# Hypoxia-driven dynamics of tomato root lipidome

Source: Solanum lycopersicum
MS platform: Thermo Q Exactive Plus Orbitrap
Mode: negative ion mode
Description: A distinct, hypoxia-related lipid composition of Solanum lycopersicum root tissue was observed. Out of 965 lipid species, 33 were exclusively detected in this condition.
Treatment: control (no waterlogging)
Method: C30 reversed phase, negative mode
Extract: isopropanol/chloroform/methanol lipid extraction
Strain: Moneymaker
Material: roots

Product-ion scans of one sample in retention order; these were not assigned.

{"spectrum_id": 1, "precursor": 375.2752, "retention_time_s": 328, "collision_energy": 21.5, "peak_mz": [347.236,165.028,163.032], "rel": [100,85,78]}

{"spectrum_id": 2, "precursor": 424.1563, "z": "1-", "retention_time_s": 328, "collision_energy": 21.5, "peak_mz": [379.158,99.924,144.922,115.919,100.932,116.927,163.033,393.136,261.951], "rel": [100,73,46,44,19,5,2,2,2]}

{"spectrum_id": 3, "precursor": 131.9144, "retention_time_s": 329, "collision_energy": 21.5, "peak_mz": [115.919,99.924,100.932], "rel": [100,7,7]}

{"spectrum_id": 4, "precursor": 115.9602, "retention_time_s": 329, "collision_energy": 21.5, "peak_mz": [99.924], "rel": [100]}

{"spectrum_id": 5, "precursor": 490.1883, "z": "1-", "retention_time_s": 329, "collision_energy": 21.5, "peak_mz": [490.188,70.983,165.978,193.927,314.068,297.866,433.791,163.112,204.228,172.982,268.939,89.957,161.892,155.990], "rel": [100,4,3,2,1,1,1,1,1,1,1,1,1,1]}

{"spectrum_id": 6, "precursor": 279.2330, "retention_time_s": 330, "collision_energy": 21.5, "peak_mz": [279.233,129.018], "rel": [100,1]}

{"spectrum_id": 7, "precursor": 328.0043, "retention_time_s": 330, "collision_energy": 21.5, "peak_mz": [165.978,328.005,162.024,163.029,165.025,70.985,164.020,164.036,70.981,166.032,203.160,211.935], "rel": [100,25,11,8,7,7,6,6,5,3,2,2]}

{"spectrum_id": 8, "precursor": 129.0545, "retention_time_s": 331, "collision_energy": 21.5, "peak_mz": [99.925,129.054,84.983,85.028,84.937,85.010,118.928,89.054,82.981], "rel": [100,39,38,34,26,18,16,15,14]}

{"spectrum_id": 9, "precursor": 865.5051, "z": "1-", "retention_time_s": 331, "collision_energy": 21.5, "peak_mz": [865.504,163.033,847.490,158.974,115.919,147.056,323.222,541.272,485.251,305.212,559.285,701.464,444.671,360.155], "rel": [100,96,9,7,6,5,4,4,4,4,4,3,3,2]}

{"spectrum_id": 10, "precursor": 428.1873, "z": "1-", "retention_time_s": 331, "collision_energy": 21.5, "peak_mz": [99.924,383.993,370.160,384.991,384.172,301.171,241.217,229.988,81.085], "rel": [100,51,10,9,6,6,6,6,5]}

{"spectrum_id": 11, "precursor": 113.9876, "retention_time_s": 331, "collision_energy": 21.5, "peak_mz": [68.994,69.998,97.930,113.988], "rel": [100,80,66,17]}

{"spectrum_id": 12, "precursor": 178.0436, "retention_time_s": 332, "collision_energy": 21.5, "peak_mz": [178.043,162.025,134.874,146.048,145.040,134.986,161.888,91.930,84.989], "rel": [100,68,11,8,3,3,3,2,2]}

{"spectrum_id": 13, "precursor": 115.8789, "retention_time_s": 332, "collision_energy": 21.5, "peak_mz": [99.924,69.046], "rel": [100,44]}

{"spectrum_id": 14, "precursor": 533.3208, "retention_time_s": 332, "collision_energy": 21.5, "peak_mz": [163.033,158.975,115.919,533.327], "rel": [100,17,8,6]}

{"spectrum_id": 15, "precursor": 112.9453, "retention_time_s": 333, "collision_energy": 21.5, "peak_mz": [68.994], "rel": [100]}

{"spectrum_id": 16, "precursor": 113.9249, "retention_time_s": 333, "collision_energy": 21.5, "peak_mz": [113.925,68.994,69.998,97.930], "rel": [100,18,16,11]}

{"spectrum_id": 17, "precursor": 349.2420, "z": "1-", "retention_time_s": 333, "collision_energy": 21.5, "peak_mz": [349.242,70.334,96.959], "rel": [100,4,1]}

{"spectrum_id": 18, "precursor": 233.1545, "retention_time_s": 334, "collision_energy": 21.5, "peak_mz": [233.154,83.049,163.033,188.942,169.147,101.924,129.017], "rel": [100,1,1,1,1,1,1]}

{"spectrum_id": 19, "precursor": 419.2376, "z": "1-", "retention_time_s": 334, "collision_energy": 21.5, "peak_mz": [373.231,201.859,200.849,59.012,199.851,249.888,135.098,285.187], "rel": [100,26,22,18,18,11,10,9]}

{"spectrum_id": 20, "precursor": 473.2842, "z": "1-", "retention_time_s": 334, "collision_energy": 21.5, "peak_mz": [473.282,163.033,445.289,165.978,246.964,147.055,166.981,287.122,162.026,165.028,106.119,167.819,204.239,274.698], "rel": [100,43,17,16,8,7,6,4,1,1,1,1,1,1]}

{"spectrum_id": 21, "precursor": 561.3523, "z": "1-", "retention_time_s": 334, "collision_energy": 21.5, "peak_mz": [163.033,561.351,165.978,158.974], "rel": [100,15,4,3]}

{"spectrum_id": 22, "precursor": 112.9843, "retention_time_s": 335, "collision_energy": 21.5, "peak_mz": [68.994,112.984], "rel": [100,9]}

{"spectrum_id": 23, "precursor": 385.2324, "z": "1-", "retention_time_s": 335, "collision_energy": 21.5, "peak_mz": [385.232,163.032,357.237,147.055,162.025,351.242,323.252,222.054,235.954,63.970], "rel": [100,45,33,6,3,3,2,2,2,1]}

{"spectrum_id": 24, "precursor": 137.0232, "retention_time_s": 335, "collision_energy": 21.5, "peak_mz": [93.033,137.023,120.938,108.148], "rel": [100,92,5,5]}

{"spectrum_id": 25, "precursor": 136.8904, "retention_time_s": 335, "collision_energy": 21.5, "peak_mz": [136.890,93.033,69.990,69.985,53.041], "rel": [100,26,13,4,2]}

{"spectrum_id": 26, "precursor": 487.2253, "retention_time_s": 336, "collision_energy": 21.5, "peak_mz": [112.984,158.974,68.994,165.978,115.919,167.974,241.152,163.033,273.030,280.866], "rel": [100,13,11,7,4,4,3,3,3,3]}

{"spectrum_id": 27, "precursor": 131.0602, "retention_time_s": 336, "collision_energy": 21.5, "peak_mz": [131.060,113.925,69.046,99.924,87.044,98.938,113.023,82.906,58.971], "rel": [100,65,43,16,9,7,2,2,2]}

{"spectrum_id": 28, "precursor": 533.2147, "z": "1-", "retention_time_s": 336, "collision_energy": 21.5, "peak_mz": [163.033,69.039,158.974,115.919,100.932,112.984], "rel": [100,38,30,15,5,2]}

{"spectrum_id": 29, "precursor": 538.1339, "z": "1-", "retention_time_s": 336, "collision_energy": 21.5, "peak_mz": [163.033,99.924,200.858,199.850,379.158,164.036,165.978,156.958,95.924,121.934], "rel": [100,83,77,59,47,31,24,9,8,8]}

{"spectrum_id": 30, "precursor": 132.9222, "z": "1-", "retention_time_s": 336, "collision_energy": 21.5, "peak_mz": [115.919,132.922,100.932,116.920], "rel": [100,19,10,5]}

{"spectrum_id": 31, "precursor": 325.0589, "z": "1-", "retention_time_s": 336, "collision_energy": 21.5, "peak_mz": [325.059,162.025,163.032,161.017,279.233], "rel": [100,29,15,1,1]}

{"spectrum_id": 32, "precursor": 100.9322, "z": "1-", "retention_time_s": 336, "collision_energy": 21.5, "peak_mz": [100.932,83.929], "rel": [100,1]}

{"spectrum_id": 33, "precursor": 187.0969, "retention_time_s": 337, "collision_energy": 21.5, "peak_mz": [187.097,125.096,159.893,158.892,143.898,113.925,142.897,59.012,126.099,56.952], "rel": [100,40,14,13,12,6,6,3,3,3]}

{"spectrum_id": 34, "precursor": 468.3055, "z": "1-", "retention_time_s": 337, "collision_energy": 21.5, "peak_mz": [468.306,163.032,440.310,52.035,147.055,132.959,221.909], "rel": [100,25,12,4,3,2,2]}

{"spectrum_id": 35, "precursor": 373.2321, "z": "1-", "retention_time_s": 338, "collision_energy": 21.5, "peak_mz": [373.232,163.033,345.237,147.055,162.024,311.249], "rel": [100,38,23,5,4,1]}

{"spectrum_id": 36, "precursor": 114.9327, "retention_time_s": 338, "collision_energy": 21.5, "peak_mz": [114.933,99.924,97.930,68.994], "rel": [100,89,11,10]}

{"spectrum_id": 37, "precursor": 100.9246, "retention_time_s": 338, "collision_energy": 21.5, "peak_mz": [100.932,99.924,100.925,100.902,100.966], "rel": [100,27,23,1,1]}

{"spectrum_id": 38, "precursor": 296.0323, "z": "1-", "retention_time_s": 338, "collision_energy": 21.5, "peak_mz": [296.032,277.217,195.138,200.858,264.058,90.952,194.017,95.035,72.080], "rel": [100,1,1,1,1,1,1,1,1]}

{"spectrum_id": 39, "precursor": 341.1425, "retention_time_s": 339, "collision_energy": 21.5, "peak_mz": [341.143,116.927,146.922,227.128,193.926,149.936,192.928,206.875,90.932,269.286,207.872,222.840,178.020,99.925], "rel": [100,11,11,8,8,7,5,5,4,2,2,2,2,2]}

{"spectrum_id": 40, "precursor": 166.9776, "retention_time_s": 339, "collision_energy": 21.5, "peak_mz": [166.981,135.009,57.974,90.949], "rel": [100,1,1,1]}

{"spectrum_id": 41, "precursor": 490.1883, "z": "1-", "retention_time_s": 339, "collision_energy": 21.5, "peak_mz": [490.188,314.068,165.978,163.113], "rel": [100,1,1,1]}

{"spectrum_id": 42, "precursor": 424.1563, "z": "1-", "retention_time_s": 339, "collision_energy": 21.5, "peak_mz": [379.158,99.924,144.922,115.919,100.932,261.950,116.927,290.312,335.168,312.744,354.665,85.007,152.035,98.013], "rel": [100,76,52,43,18,7,6,3,3,3,3,3,2,2]}

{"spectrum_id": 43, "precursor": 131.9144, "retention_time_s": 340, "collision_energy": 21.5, "peak_mz": [115.919,99.924,100.932], "rel": [100,7,6]}

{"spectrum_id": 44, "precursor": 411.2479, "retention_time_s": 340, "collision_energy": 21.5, "peak_mz": [411.248,163.033,383.252,165.029,147.056,162.025,240.751,235.158,53.893,89.112], "rel": [100,48,23,5,4,4,2,2,1,1]}

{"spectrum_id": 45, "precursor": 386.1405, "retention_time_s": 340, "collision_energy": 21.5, "peak_mz": [341.143,99.924,115.919,144.922,100.932,163.033,186.094,337.690], "rel": [100,68,41,38,12,8,7,6]}

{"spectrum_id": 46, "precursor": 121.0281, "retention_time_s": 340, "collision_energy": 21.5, "peak_mz": [121.028,94.029,105.120,86.952], "rel": [100,3,2,2]}

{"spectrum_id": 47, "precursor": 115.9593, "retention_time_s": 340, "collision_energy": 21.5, "peak_mz": [99.924,70.896,115.959], "rel": [100,9,5]}

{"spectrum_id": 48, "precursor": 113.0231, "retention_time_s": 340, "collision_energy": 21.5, "peak_mz": [68.994], "rel": [100]}

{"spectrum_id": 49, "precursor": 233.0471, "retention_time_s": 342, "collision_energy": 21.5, "peak_mz": [233.047,163.032,83.049,98.037,98.031,154.170], "rel": [100,3,3,2,2,2]}

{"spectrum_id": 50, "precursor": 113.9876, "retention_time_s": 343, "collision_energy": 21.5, "peak_mz": [68.994,69.998,97.930,113.988], "rel": [100,77,61,18]}

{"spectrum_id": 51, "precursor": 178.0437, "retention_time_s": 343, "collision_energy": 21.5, "peak_mz": [178.043,162.025,146.047,134.874,134.987,84.989,168.977,121.125], "rel": [100,64,11,10,9,3,3,3]}

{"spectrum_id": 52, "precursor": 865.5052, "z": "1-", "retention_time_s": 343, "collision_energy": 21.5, "peak_mz": [865.505,163.033,69.934,147.055,158.975,847.498,115.919,305.210,298.836,163.947,110.955], "rel": [100,95,35,12,10,7,5,5,3,3,3]}

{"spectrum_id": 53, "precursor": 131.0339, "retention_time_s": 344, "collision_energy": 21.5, "peak_mz": [113.925,99.924,87.044,131.034,98.937,85.064,56.911,58.922], "rel": [100,33,11,8,6,5,3,3]}

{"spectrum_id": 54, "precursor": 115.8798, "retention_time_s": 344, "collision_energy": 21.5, "peak_mz": [99.924,70.401,115.879], "rel": [100,16,6]}

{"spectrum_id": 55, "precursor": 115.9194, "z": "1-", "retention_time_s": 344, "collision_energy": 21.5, "peak_mz": [115.919,99.924], "rel": [100,12]}

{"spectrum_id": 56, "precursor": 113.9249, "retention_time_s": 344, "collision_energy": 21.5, "peak_mz": [113.925,68.994,69.998,97.930,72.000], "rel": [100,17,14,11,1]}

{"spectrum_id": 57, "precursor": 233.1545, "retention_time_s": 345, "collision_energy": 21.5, "peak_mz": [233.154,83.049,188.941,163.032,135.973,56.944], "rel": [100,1,1,1,1,1]}

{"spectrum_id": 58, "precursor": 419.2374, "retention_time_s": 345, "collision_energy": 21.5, "peak_mz": [373.233,199.850,200.851,201.858,196.851,321.095], "rel": [100,53,51,34,17,15]}

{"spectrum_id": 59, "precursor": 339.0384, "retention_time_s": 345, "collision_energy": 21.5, "peak_mz": [339.038,68.953,176.004,248.825,177.012,68.958,163.113,321.207,163.033,155.924,75.007], "rel": [100,76,31,17,16,10,8,7,4,3,3]}

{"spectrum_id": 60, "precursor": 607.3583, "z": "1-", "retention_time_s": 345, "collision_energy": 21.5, "peak_mz": [163.033,561.354,320.848,589.017,56.056,50.916], "rel": [100,25,14,13,12,11]}

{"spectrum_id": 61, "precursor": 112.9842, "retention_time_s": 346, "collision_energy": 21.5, "peak_mz": [68.994,112.984], "rel": [100,9]}

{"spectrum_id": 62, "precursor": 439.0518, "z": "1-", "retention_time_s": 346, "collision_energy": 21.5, "peak_mz": [325.059,112.984,69.008,69.004,68.994,162.025,163.032], "rel": [100,77,25,12,7,4,4]}

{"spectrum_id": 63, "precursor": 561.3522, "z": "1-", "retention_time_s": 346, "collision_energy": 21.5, "peak_mz": [163.033,561.353], "rel": [100,11]}

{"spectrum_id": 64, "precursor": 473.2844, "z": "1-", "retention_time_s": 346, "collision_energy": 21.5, "peak_mz": [473.282,163.033,445.289,246.964,287.124,147.055,162.025,411.299,115.920,100.113,451.300], "rel": [100,37,17,6,5,5,2,2,1,1,1]}

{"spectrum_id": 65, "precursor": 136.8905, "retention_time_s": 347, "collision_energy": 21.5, "peak_mz": [136.891,93.033,70.624,103.263,98.418,123.711], "rel": [100,34,12,2,2,2]}

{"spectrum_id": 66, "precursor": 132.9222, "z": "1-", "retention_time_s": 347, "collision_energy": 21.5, "peak_mz": [115.919,132.922,100.932,116.920], "rel": [100,19,9,5]}

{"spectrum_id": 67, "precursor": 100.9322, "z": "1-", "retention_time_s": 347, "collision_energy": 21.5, "peak_mz": [100.932,99.924,100.925,100.901], "rel": [100,24,20,1]}

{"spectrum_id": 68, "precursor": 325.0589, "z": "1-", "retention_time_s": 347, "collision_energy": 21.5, "peak_mz": [325.059,162.025,163.033,161.017,293.087], "rel": [100,30,15,1,1]}

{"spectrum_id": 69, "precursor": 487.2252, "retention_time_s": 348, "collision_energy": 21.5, "peak_mz": [112.984,68.994,158.974,165.978,115.919,167.974,159.975,163.033,212.082], "rel": [100,10,7,6,4,3,3,2,2]}

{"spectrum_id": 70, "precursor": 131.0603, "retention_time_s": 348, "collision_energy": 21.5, "peak_mz": [131.060,113.925,99.924,69.987,87.044,69.992,98.938,85.065,51.074], "rel": [100,78,22,17,8,4,4,3,2]}

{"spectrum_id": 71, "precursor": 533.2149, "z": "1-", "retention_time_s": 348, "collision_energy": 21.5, "peak_mz": [163.033,158.975,115.919,100.932,137.937,112.984,223.155,326.974,356.311,58.989], "rel": [100,60,25,12,3,3,3,3,3,2]}

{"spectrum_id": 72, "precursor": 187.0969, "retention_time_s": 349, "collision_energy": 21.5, "peak_mz": [187.097,125.096,159.893,158.893,99.924,113.925,143.898,142.897,97.930,59.012,115.920,126.100,99.101], "rel": [100,49,13,8,8,8,7,5,4,4,3,3,2]}

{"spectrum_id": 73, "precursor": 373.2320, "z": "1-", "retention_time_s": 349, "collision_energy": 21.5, "peak_mz": [373.232,163.033,345.237,147.055,162.024,311.249], "rel": [100,38,23,6,4,2]}

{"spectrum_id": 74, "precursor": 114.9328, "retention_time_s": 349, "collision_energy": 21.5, "peak_mz": [114.933,99.924,97.930,68.994], "rel": [100,92,10,8]}

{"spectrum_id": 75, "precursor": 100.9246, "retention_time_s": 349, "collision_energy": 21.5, "peak_mz": [100.925,70.947], "rel": [100,5]}

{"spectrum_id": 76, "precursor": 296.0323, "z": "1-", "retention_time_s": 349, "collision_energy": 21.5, "peak_mz": [296.032,277.218,205.867,158.974,198.972,95.091], "rel": [100,2,1,1,1,1]}

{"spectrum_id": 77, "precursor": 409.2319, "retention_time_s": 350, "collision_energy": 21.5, "peak_mz": [163.033,409.236,373.233,304.044], "rel": [100,4,3,2]}

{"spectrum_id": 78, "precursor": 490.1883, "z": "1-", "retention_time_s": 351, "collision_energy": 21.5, "peak_mz": [490.188,314.068,163.112], "rel": [100,1,1]}

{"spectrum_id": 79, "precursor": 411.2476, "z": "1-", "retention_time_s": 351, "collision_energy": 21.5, "peak_mz": [411.248,163.033,383.253,162.025,147.055,165.028,349.262,188.986,86.870,71.051], "rel": [100,45,27,6,6,2,2,2,2,1]}

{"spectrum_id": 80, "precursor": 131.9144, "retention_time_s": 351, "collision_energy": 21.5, "peak_mz": [115.919,99.924,100.932], "rel": [100,7,7]}

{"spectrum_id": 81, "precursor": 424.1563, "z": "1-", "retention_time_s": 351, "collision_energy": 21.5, "peak_mz": [379.158,99.924,144.923,115.919,100.932,261.950,116.927,340.038,249.808,331.658,140.980,91.109], "rel": [100,74,58,33,23,20,7,7,7,7,7,6]}

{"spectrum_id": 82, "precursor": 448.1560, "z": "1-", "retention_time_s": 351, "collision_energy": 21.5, "peak_mz": [403.159,99.924,144.923,70.897,115.919,100.933,404.166,361.059,353.063,86.947,102.039,197.803], "rel": [100,52,45,43,31,16,12,9,9,9,9,8]}

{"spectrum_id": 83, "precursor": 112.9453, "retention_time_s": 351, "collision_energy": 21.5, "peak_mz": [68.994], "rel": [100]}

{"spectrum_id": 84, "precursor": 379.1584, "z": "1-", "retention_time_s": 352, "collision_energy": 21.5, "peak_mz": [379.158,69.982,116.927,99.924,115.919,335.170,343.361,361.150,208.031,61.044], "rel": [100,15,9,4,2,2,2,2,1,1]}

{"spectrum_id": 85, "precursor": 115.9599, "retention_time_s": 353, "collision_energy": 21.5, "peak_mz": [99.924,70.750,115.960], "rel": [100,11,5]}

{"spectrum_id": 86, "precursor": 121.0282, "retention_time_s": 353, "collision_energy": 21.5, "peak_mz": [121.028,70.893,70.897,94.028], "rel": [100,9,7,4]}

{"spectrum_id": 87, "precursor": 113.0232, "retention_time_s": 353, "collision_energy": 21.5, "peak_mz": [68.994], "rel": [100]}

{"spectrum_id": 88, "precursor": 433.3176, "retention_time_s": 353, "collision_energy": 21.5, "peak_mz": [152.994,388.987,155.987,58.960], "rel": [100,97,93,72]}

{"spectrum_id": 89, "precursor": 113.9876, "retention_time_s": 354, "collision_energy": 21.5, "peak_mz": [68.994,69.998,97.930,113.988], "rel": [100,96,74,15]}

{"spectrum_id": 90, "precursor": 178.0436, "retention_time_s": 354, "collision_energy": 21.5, "peak_mz": [178.043,162.025,134.874,146.047,134.987,161.888,57.001,162.887,109.940], "rel": [100,72,14,10,6,5,3,3,3]}

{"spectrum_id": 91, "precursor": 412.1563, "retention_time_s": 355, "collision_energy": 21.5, "peak_mz": [367.158,99.925,115.919,144.922,172.019,318.154,163.033,99.930,328.776,398.867,139.167,187.967,57.996,57.931], "rel": [100,66,45,39,17,16,15,15,15,15,14,14,14,13]}
